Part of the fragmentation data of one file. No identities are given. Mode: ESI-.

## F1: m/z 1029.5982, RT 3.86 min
[465.3046,100.0]

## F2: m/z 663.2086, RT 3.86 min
[196.8950,100.0], [178.8848,21.1]

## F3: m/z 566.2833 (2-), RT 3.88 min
[468.3067,100.0], [466.3087,16.4], [467.3074,8.9], [98.9559,4.8], [352.8165,4.2]

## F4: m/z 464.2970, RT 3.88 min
[96.9601,100.0]

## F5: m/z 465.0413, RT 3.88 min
[96.9601,100.0]

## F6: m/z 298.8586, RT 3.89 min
[280.8093,100.0], [241.2248,19.5], [87.8771,16.6]

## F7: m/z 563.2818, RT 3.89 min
[466.3082,100.0], [96.9601,11.7], [467.3060,7.3], [465.3048,4.7]

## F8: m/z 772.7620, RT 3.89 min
[442.8056,100.0], [478.8252,95.5], [424.4108,50.2], [234.7296,47.5], [96.9694,43.0], [119.9300,42.7], [179.9953,41.5], [66.9860,39.2]

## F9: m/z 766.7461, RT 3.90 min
[436.7897,100.0], [472.8147,99.5], [454.8011,43.7], [713.2684,35.5], [494.5539,32.6], [728.4007,29.5], [181.0894,27.3], [245.8380,24.9], [287.2838,24.4], [91.8963,24.1], [153.9031,23.6], [72.0743,22.5]

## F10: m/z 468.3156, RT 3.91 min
[98.9558,100.0], [96.9600,32.0], [98.9642,18.2], [352.8154,12.7], [334.8033,9.9]

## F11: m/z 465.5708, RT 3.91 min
[96.9601,100.0]

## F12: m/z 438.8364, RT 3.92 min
[96.9695,100.0], [76.6253,26.2], [208.2906,22.2], [133.3308,20.8], [143.3053,20.3], [92.1348,19.5], [52.3938,19.2], [55.1403,17.3]

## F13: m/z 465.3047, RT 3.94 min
[465.3050,100.0], [96.9601,32.0]

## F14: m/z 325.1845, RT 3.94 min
[325.1845,100.0], [284.1119,1.5], [210.8928,1.5], [54.0764,1.3], [121.8861,1.3]

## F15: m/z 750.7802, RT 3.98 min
[456.8452,100.0], [420.8242,57.4], [438.8370,27.7], [96.9697,24.5], [176.9367,20.6], [194.9469,17.7], [318.8799,15.9], [279.2344,14.3], [582.6997,14.0], [161.9551,13.6], [197.1899,13.1], [80.0122,11.2]

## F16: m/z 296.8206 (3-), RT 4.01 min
[278.8097,100.0], [176.9361,35.3], [296.8206,20.7], [78.9586,14.6], [216.8537,5.7], [196.8948,5.3]

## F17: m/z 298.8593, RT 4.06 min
[280.8084,100.0], [78.9587,14.7], [76.2831,14.5], [67.0162,14.3], [62.3829,13.4], [51.1637,13.3], [70.1280,12.9], [59.8059,12.4]

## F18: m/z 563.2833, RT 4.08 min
[465.3045,100.0], [96.9601,8.1], [466.3084,7.6]

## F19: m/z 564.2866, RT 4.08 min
[466.3081,100.0], [96.9599,12.0], [467.3048,5.0]

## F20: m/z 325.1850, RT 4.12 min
[325.1847,100.0], [183.0122,1.7], [74.0791,0.7]

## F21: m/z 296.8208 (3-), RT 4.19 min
[278.8097,100.0], [176.9361,28.8], [296.8205,19.1], [78.9586,11.8], [279.8115,7.7], [216.8531,5.7]

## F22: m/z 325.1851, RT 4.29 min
[325.1844,100.0], [183.0128,2.0], [197.7065,1.2], [196.7565,1.2], [249.9643,1.1], [90.2176,1.0]

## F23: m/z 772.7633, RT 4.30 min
[442.8073,100.0], [478.8268,28.8], [563.3873,28.8], [96.9694,26.7], [293.0404,26.3], [460.8138,23.8], [184.0499,22.0]

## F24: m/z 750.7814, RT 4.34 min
[456.8451,100.0], [96.9696,47.1], [420.8226,44.8], [194.9469,44.3], [216.9279,23.4], [235.9392,22.1], [501.1214,19.4], [207.1352,18.7], [101.1328,17.4]

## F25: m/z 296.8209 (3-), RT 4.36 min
[278.8096,100.0], [176.9361,30.9], [296.8205,19.6], [78.9586,12.6], [216.8531,5.9], [279.8094,4.5]

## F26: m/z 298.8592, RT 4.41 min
[280.8078,100.0], [78.9588,18.4], [298.8590,12.3], [199.9098,10.0], [63.9665,9.2]

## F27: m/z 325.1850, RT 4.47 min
[325.1845,100.0], [183.0124,1.8], [116.9159,1.2], [278.9152,1.1], [109.0410,1.0], [86.0103,0.9], [148.8799,0.9], [165.1396,0.9], [103.9830,0.8]

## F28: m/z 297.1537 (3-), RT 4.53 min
[278.8097,100.0], [297.1531,59.4], [176.9360,35.6], [279.8098,23.6], [78.9586,15.3]

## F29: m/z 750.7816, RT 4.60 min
[456.8469,100.0], [420.8259,59.3], [438.8343,53.2], [96.9695,29.0], [318.8764,26.5], [216.9286,23.0], [194.9461,21.2], [176.9366,16.5], [734.9796,16.2], [402.8128,15.1], [301.2221,14.5], [198.9171,14.0], [585.6987,13.4], [62.0946,12.6], [453.7276,12.6], [110.9033,11.6]

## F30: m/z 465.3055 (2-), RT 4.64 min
[465.3040,100.0], [96.9599,10.0], [477.1865,6.0], [312.6041,5.7], [269.9147,5.2], [120.9115,4.9], [153.3738,4.8], [82.6339,4.5], [224.4728,4.4], [132.1960,4.2], [87.7578,4.1], [86.1250,4.0], [65.0049,4.0]

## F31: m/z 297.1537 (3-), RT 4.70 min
[278.8098,100.0], [297.1533,72.3], [176.9363,50.8], [279.8107,22.0], [78.9587,15.3], [216.8546,6.6]

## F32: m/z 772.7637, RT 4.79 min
[442.8077,100.0], [478.8275,73.5], [96.9697,34.7], [460.8145,29.3], [194.9457,28.2], [191.0531,23.2], [115.9310,21.0], [192.1484,18.5], [84.0108,17.9]

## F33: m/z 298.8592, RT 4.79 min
[280.8090,100.0], [91.9781,56.4], [209.8204,45.1], [84.8690,39.9]

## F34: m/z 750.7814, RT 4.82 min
[456.8468,100.0], [96.9697,23.5], [420.8275,20.1], [216.9282,20.0], [176.9364,17.3], [318.8756,15.5], [404.1704,12.9], [150.1269,12.7], [518.7183,12.5], [656.8740,12.0], [118.0379,11.9], [152.0217,11.8], [399.1219,11.5], [142.1490,11.4], [336.8093,10.9], [172.1860,10.9], [398.2902,10.7], [216.2274,10.6]

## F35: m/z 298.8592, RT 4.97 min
[280.8086,100.0], [102.9704,46.5], [95.0416,40.3], [136.1206,39.8]

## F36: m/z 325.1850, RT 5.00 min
[325.1846,100.0], [142.1761,1.1], [242.7424,0.9]

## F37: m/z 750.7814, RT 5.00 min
[456.8473,100.0], [96.9697,62.8], [194.9464,37.7], [420.8269,35.5], [216.9295,31.5], [438.8340,27.7], [329.2688,20.3], [402.8148,19.6], [96.0444,19.3], [547.8499,18.7], [83.9012,17.0], [78.9235,16.3]

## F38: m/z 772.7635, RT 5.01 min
[442.8059,100.0], [478.8284,38.1], [460.8175,33.9], [176.9361,26.8], [539.7175,25.5], [96.9696,23.5], [325.7880,22.2], [290.0518,18.5], [59.9703,15.4]

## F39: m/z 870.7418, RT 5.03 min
[576.8038,100.0], [596.6492,75.3], [460.8194,74.2], [341.9280,72.9], [96.9695,67.0], [299.9897,63.1]

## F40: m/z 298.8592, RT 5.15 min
[280.8089,100.0], [167.1115,92.2], [171.1656,76.0]

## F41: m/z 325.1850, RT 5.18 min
[325.1844,100.0], [183.0119,1.5], [234.8660,1.2], [271.7810,1.1], [136.9471,1.0], [147.0314,1.0], [58.0645,0.8]

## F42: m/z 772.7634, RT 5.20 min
[442.8070,100.0], [478.8293,37.1], [424.7974,26.9], [96.9697,26.8], [540.7861,22.3], [540.7034,22.2], [460.8138,21.6], [337.7791,20.4], [132.0642,19.0], [723.5955,18.0], [555.9564,17.4], [137.0215,17.2], [246.0909,17.2], [194.9478,17.0], [217.8836,16.8]

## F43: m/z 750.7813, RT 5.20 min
[456.8456,100.0], [420.8249,50.5], [96.9697,43.7], [438.8375,36.6], [194.9474,13.6], [318.8778,13.5], [301.0440,12.2], [402.8173,11.4], [176.9343,11.2], [216.9288,10.9], [295.9941,10.3], [124.9753,8.9]

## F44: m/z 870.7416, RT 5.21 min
[461.2522,100.0], [478.8253,100.0], [723.1313,89.4], [533.1448,84.6], [293.3259,82.3], [388.3879,80.2], [170.0753,75.5], [138.0161,74.9], [136.1237,69.2], [99.0359,66.9]

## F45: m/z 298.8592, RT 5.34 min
[187.5774,100.0], [217.8371,96.8], [213.6716,84.3], [287.5938,84.2], [225.4529,78.9], [93.7048,77.5], [81.2130,77.2], [62.3197,72.5], [60.3036,68.6]

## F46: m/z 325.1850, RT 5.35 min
[325.1846,100.0], [161.9757,0.9], [63.9054,0.9], [64.8987,0.8], [55.8964,0.7]

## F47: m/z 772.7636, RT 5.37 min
[442.8076,100.0], [478.8271,48.7], [460.8188,39.8], [96.9692,36.6], [704.6594,24.8], [169.0899,24.7], [580.5577,24.1], [232.0982,21.6], [112.0632,21.0], [88.9001,20.8], [54.9698,17.2]

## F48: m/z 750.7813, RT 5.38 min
[456.8462,100.0], [420.8262,65.7], [438.8363,62.7], [194.9468,50.2], [96.9697,41.7], [216.9293,24.4], [350.8600,12.0], [318.8772,11.6], [133.9699,10.8], [228.1255,10.1]

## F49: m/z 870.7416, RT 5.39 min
[576.8090,100.0], [96.9697,95.7], [379.9354,95.4], [744.9495,87.0]

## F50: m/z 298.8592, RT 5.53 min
[133.9667,100.0], [84.0062,91.5]

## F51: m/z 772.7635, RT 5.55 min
[460.8177,100.0], [442.8063,86.6], [478.8308,40.3], [96.9695,28.7], [424.7959,28.5], [427.1779,22.6], [318.8734,22.2], [176.9360,21.7], [105.1181,20.5], [551.3228,19.7], [368.0977,19.3], [406.2720,18.6]

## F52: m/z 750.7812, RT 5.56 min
[456.8474,100.0], [420.8241,53.9], [438.8345,42.5], [194.9471,38.0], [96.9696,23.7], [216.9282,21.7], [176.9366,17.3], [402.8144,12.4], [493.2138,11.3], [458.6918,11.3], [283.2747,10.3], [72.0633,10.0], [78.9587,9.6], [68.9123,8.4], [53.9162,7.6]

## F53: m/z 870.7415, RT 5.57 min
[96.9699,100.0], [460.8164,95.8], [442.8087,85.5], [478.8311,82.6], [699.5155,73.5], [736.4069,60.8], [214.1025,58.9]

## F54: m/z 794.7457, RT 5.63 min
[544.7538,100.0], [344.0369,48.1], [202.9688,47.7], [69.9739,46.7]

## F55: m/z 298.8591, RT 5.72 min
[91.3169,100.0], [117.2896,52.0], [102.3821,49.6], [80.0400,49.4], [76.3168,42.1], [63.3482,41.5]

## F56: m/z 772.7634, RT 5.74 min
[460.8197,100.0], [442.8065,81.0], [478.8279,35.9], [424.7942,34.1], [412.3937,25.9], [194.9469,20.1], [96.9699,18.9], [125.0422,18.2], [141.1430,16.0], [91.9019,15.9]

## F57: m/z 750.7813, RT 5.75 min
[456.8455,100.0], [438.8348,68.6], [420.8253,61.0], [96.9694,52.5], [194.9464,42.6], [176.9359,20.2], [318.8757,18.3], [216.9289,15.7], [519.4653,13.5], [78.9586,12.7], [129.9253,12.0], [369.3883,10.9], [279.8323,10.2], [138.8423,9.7], [57.0048,8.3], [55.9984,8.0]

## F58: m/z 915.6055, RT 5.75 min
[389.2327,100.0], [277.1807,93.8], [915.6040,36.5], [607.4017,28.0], [194.9474,27.1], [295.1971,21.7], [327.2604,18.7], [217.2232,17.9], [205.1592,17.7], [178.2238,16.7], [146.9283,16.4]

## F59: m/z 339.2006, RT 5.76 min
[339.1997,100.0], [87.0892,4.0], [282.8904,3.4]

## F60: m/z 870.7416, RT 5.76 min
[576.8056,100.0], [176.9367,93.7], [460.8162,70.8], [96.9700,56.5], [696.5128,54.4], [119.1417,52.9], [360.8782,49.0], [379.0780,47.9], [72.0985,43.6]

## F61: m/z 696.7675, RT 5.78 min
[526.7464,100.0], [544.7543,85.1], [167.0170,79.7], [593.7392,74.7], [529.2610,72.9], [521.0883,72.4], [96.9697,71.9], [456.8495,70.6], [97.0682,66.0], [80.0340,60.8], [50.9301,58.3]

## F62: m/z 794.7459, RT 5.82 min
[526.7470,100.0], [562.7606,80.4], [524.2630,78.1], [464.7900,77.1], [410.9570,76.8], [372.0262,73.5], [377.3192,67.7], [176.8954,64.7]

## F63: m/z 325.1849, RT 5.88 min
[325.1846,100.0], [183.0132,2.1], [108.6766,1.0], [181.5633,1.0], [200.0231,0.9]

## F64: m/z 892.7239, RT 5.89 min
[544.7560,100.0], [598.7917,86.9], [426.3553,81.6], [649.9200,80.4], [96.9694,75.9], [312.1165,74.4], [403.8372,70.9]

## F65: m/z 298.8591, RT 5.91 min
[298.8612,100.0], [280.8473,86.0], [74.0023,70.2], [51.9605,66.6]

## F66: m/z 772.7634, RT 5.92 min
[442.8081,100.0], [460.8180,75.0], [478.8268,40.9], [96.9696,26.0], [424.7979,23.7], [562.4566,21.5], [559.6064,20.2], [172.1171,17.3]

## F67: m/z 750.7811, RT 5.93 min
[456.8463,100.0], [420.8246,41.3], [438.8367,40.9], [96.9698,37.2], [216.9283,14.7], [194.9461,14.1], [176.9362,14.0], [318.8783,11.9], [402.8144,9.4], [694.1099,9.0], [78.9586,8.5]

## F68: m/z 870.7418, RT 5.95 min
[442.8101,100.0], [576.8047,94.0], [96.9697,81.5], [211.9912,59.8]

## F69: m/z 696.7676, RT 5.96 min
[526.7455,100.0], [544.7567,65.5], [96.9695,52.9], [249.2493,51.4], [158.0953,50.3], [446.7769,46.4], [354.3984,44.8], [209.0518,43.3], [357.0003,40.8], [94.9380,39.8]

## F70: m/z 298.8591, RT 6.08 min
[275.9405,100.0], [149.1780,94.2], [59.5750,93.8], [108.2532,86.8], [255.5435,85.6], [94.2771,84.4], [67.2722,83.9], [55.6023,83.8], [68.7038,81.4], [70.6107,72.3]

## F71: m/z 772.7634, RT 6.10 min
[442.8078,100.0], [460.8166,64.5], [478.8296,35.1], [424.7966,30.8], [522.7717,24.0], [176.9365,23.7], [96.9695,22.3], [398.7034,22.1], [576.8043,20.4], [495.1412,19.9], [295.2068,19.6], [374.2298,18.3], [194.9471,17.6], [68.9216,15.6]

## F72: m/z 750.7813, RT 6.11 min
[456.8463,100.0], [420.8246,48.4], [438.8349,37.0], [96.9695,36.4], [176.9361,17.0], [216.9292,16.5], [318.8778,14.7], [402.8130,14.3], [324.8317,11.6], [194.9458,11.2], [217.8698,10.6], [348.9299,9.6], [446.4992,8.6], [82.9338,7.8]

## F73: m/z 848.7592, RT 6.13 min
[456.8465,100.0], [96.9696,49.3], [420.8238,29.5], [194.9465,27.6], [308.9435,26.4], [445.4504,24.6], [495.1832,23.4], [140.9668,23.3], [715.3917,21.9], [500.9749,21.6]

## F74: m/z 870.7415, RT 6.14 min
[194.9471,100.0], [460.8185,82.7], [402.6546,73.0], [413.3318,72.8], [472.5770,69.8], [147.9619,68.0], [129.8739,67.9], [502.5431,67.8], [543.8828,67.3], [151.1490,67.0], [142.0453,64.8], [163.8207,64.7], [263.0443,61.6], [107.0638,61.0], [99.0517,56.5], [61.0772,49.6]

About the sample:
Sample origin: Homo sapiens
MS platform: Thermo Q Exactive Orbitrap
Sample: method: negative polarity, reversed-phase C18; material: LNCaP AI cells; extract: butanol-methanol (1:1); strain: LNCaP AI; chromatography: Reversed phase; Acquity CSH C18 (100 x 2.1mm, 1.7um)
Project: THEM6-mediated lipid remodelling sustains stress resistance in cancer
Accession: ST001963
